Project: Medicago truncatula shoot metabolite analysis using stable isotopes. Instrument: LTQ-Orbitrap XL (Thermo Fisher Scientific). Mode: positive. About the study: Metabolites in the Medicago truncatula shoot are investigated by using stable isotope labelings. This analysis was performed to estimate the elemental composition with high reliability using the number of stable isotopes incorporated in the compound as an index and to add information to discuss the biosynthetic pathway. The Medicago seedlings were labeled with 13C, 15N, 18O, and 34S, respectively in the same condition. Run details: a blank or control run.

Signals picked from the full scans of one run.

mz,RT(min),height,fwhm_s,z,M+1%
584.329,40.13,1.3e4,71,-,-
142.977,40.13,1.2e4,32,-,-
139.018,40.13,1.2e4,20,-,-
469.314,40.13,1.1e4,22,-,-
445.241,40.16,3.0e4,24,-,-
314.270,40.16,1.9e4,266,-,-
284.147,40.16,1.4e4,54,-,-
362.254,40.16,1.3e4,36,-,-
552.339,40.16,1.3e4,10,-,-
345.153,40.16,1.2e4,30,-,-
427.213,40.19,1.9e4,412,-,-
393.241,40.19,1.8e4,420,-,-
782.600,40.19,1.7e4,40,-,-
800.675,40.19,1.6e4,92,-,-
351.178,40.19,1.5e4,98,-,-
119.014,40.19,1.4e4,30,-,-
404.229,40.19,1.1e4,20,-,-
188.603,40.19,9.7e3,42,-,-
619.311,40.22,1.8e4,83,-,-
449.267,40.22,1.6e4,105,-,-
153.091,40.22,1.6e4,65,-,-
155.143,40.22,1.2e4,61,-,-
411.770,40.26,3.4e4,46,-,-
413.267,40.26,1.7e4,26,-,-
200.278,40.26,1.6e4,20,-,-
706.475,40.26,1.3e4,18,-,-
467.226,40.26,1.0e4,18,-,-
293.212,40.29,2.0e4,216,-,-
332.220,40.29,1.5e4,8,-,-
365.194,40.29,1.3e4,26,-,-
278.191,40.29,1.3e4,22,-,-
541.299,40.29,1.1e4,14,-,-
113.060,40.32,2.1e4,572,-,-
589.284,40.32,2.0e4,379,-,-
506.297,40.32,1.8e4,88,-,-
377.292,40.32,1.6e4,16,-,-
910.530,40.32,1.4e4,113,-,-
647.326,40.32,1.3e4,89,-,-
188.608,40.32,1.3e4,195,-,-
788.606,40.32,1.2e4,18,-,-
313.163,40.32,1.2e4,18,-,-
754.623,40.32,1.2e4,72,-,-
188.644,40.32,1.1e4,105,-,-
406.749,40.36,2.5e4,158,-,-
328.249,40.36,2.2e4,91,-,-
629.316,40.36,1.8e4,65,-,-
422.239,40.36,1.2e4,24,-,-
487.216,40.36,1.1e4,36,-,-
603.367,40.36,1.1e4,52,-,-
458.209,40.39,1.8e4,10,-,-
741.549,40.39,1.7e4,18,-,-
524.308,40.39,1.6e4,57,-,-
339.142,40.39,1.6e4,32,-,-
580.334,40.39,1.1e4,39,-,-
510.292,40.42,3.1e4,165,-,-
512.250,40.42,2.3e4,12,-,-
228.196,40.42,1.9e4,119,-,-
475.216,40.42,1.4e4,110,-,-
321.240,40.42,1.1e4,23,-,-
624.360,40.42,1.1e4,12,-,-
409.755,40.46,3.0e4,49,-,-
758.634,40.46,2.8e4,124,-,-
849.514,40.46,1.5e4,128,-,-
408.260,40.46,1.3e4,35,-,-
378.249,40.46,1.2e4,14,-,-
758.546,40.49,4.0e4,75,-,-
382.247,40.49,3.1e4,12,-,-
330.264,40.49,1.9e4,49,-,-
197.081,40.49,1.4e4,23,-,-
731.488,40.49,1.4e4,18,-,-
727.455,40.49,1.3e4,48,-,-
344.244,40.49,1.2e4,10,-,-
782.605,40.49,1.2e4,18,-,-
197.118,40.49,1.0e4,16,-,-
706.476,40.49,9.9e3,18,-,-
271.209,40.52,1.9e4,348,-,-
552.339,40.52,1.3e4,27,-,-
501.268,40.52,1.3e4,33,-,-
288.236,40.52,1.2e4,23,-,-
404.229,40.52,1.0e4,14,-,-
522.292,40.52,9.9e3,12,-,-
313.238,40.56,3.6e4,39,-,-
335.220,40.56,3.4e4,67,-,-
244.191,40.56,2.0e4,99,-,-
397.755,40.56,1.7e4,55,-,-
851.549,40.56,1.5e4,97,-,-
734.483,40.56,1.4e4,35,-,-
789.547,40.56,1.2e4,44,-,-
445.226,40.56,1.2e4,14,-,-
758.634,40.59,3.1e4,33,-,-
399.254,40.59,3.0e4,347,-,-
576.884,40.59,1.9e4,15,-,-
663.337,40.59,1.3e4,35,-,-
423.200,40.59,1.3e4,82,-,-
402.249,40.59,1.1e4,27,-,-
568.334,40.62,1.6e4,58,-,-
781.641,40.62,1.4e4,20,-,-
584.329,40.62,1.3e4,54,-,-
782.621,40.62,1.3e4,19,-,-
298.246,40.62,1.0e4,8,-,-
435.251,40.65,1.2e4,35,-,-
799.672,40.65,1.2e4,31,-,-
385.223,40.65,1.1e4,15,-,-
645.310,40.65,9.5e3,16,-,-
325.256,40.68,3.6e4,314,-,-
212.632,40.68,1.9e4,139,-,-
873.482,40.68,1.7e4,339,-,-
357.153,40.68,1.5e4,53,-,-
220.629,40.68,1.4e4,14,-,-
179.071,40.68,1.2e4,12,-,-
288.254,40.72,3.5e4,12,-,-
129.128,40.72,2.7e4,12,-,-
732.556,40.72,1.4e4,27,-,-
746.508,40.72,1.3e4,31,-,-
411.200,40.72,1.1e4,8,-,-
810.603,40.72,1.0e4,29,-,-
437.194,40.75,2.3e4,8,-,-
247.167,40.75,1.7e4,544,-,-
759.550,40.75,1.6e4,25,-,-
545.258,40.75,1.4e4,124,-,-
722.498,40.75,1.3e4,17,-,-
605.614,40.75,1.0e4,13,-,-
415.212,40.78,3.0e4,8,-,-
346.286,40.78,1.4e4,55,-,-
449.784,40.78,1.2e4,37,-,-
403.234,40.81,1.6e4,124,-,-
758.619,40.81,1.5e4,17,-,-
758.514,40.81,1.3e4,35,-,-
800.582,40.85,1.5e4,79,-,-
399.395,40.88,4.0e4,12,-,-
157.086,40.88,2.0e4,455,-,-
200.279,40.91,1.9e4,56,-,-
513.232,40.91,1.6e4,237,-,-
397.755,40.91,1.6e4,58,-,-
446.276,40.91,1.2e4,19,-,-
801.112,40.91,1.2e4,59,-,-
730.541,40.91,1.1e4,34,-,-
235.133,40.94,3.6e4,19,-,-
411.770,40.94,2.8e4,34,-,-
737.498,40.94,1.5e4,160,-,-
462.271,40.94,1.3e4,29,-,-
215.126,40.94,1.2e4,42,-,-
333.204,40.94,1.2e4,19,-,-
741.470,40.94,9.6e3,17,-,-
633.377,40.97,2.1e4,232,-,-
645.311,40.97,1.4e4,17,-,-
374.291,40.97,1.4e4,53,-,-
539.284,40.97,1.4e4,62,-,-
585.289,40.97,1.3e4,66,-,-
731.487,40.97,1.3e4,21,-,-
107.967,40.97,9.8e3,17,-,-
735.429,40.97,9.8e3,13,-,-
155.047,41.00,2.4e4,13,-,-
418.244,41.00,2.3e4,92,-,-
476.286,41.00,2.2e4,480,-,-
111.081,41.00,1.7e4,40,-,-
608.365,41.00,1.4e4,84,-,-
552.339,41.00,1.4e4,28,-,-
255.232,41.00,1.4e4,23,-,-
522.292,41.00,1.3e4,30,-,-
390.213,41.00,1.1e4,27,-,-
805.692,41.00,1.1e4,15,-,-
436.237,41.00,1.0e4,11,-,-
427.213,41.04,1.6e4,59,-,-
143.107,41.04,1.5e4,129,-,-
423.200,41.04,1.1e4,28,-,-
382.247,41.07,3.7e4,36,-,-
759.546,41.07,1.7e4,61,-,-
701.440,41.07,1.3e4,11,-,-
365.194,41.07,1.3e4,19,-,-
255.196,41.07,1.2e4,17,-,-
327.217,41.07,1.1e4,25,-,-
213.640,41.07,1.1e4,13,-,-
629.382,41.07,1.1e4,17,-,-
422.239,41.07,1.0e4,19,-,-
467.263,41.07,1.0e4,23,-,-
782.597,41.10,2.5e4,38,-,-
267.232,41.10,2.0e4,25,-,-
782.536,41.10,1.9e4,56,-,-
330.264,41.10,1.5e4,17,-,-
859.511,41.10,1.0e4,15,-,-
712.465,41.10,1.0e4,17,-,-
367.209,41.10,1.0e4,11,-,-
801.117,41.10,1.0e4,9,-,-
378.241,41.13,1.3e4,15,-,-
746.507,41.13,1.3e4,17,-,-
842.524,41.16,1.7e4,375,-,-
402.249,41.16,1.2e4,34,-,-
706.475,41.16,1.2e4,38,-,-
390.268,41.16,1.1e4,25,-,-
582.349,41.16,1.1e4,9,-,-
331.321,41.19,1.4e4,106,-,-
520.313,41.19,1.1e4,26,-,-
494.297,41.22,3.0e4,347,-,-
758.619,41.22,1.4e4,19,-,-
457.241,41.22,1.3e4,45,-,-
278.191,41.22,1.3e4,53,-,-
592.370,41.22,1.2e4,81,-,-
227.128,41.22,1.2e4,65,-,-
299.241,41.22,1.1e4,49,-,-
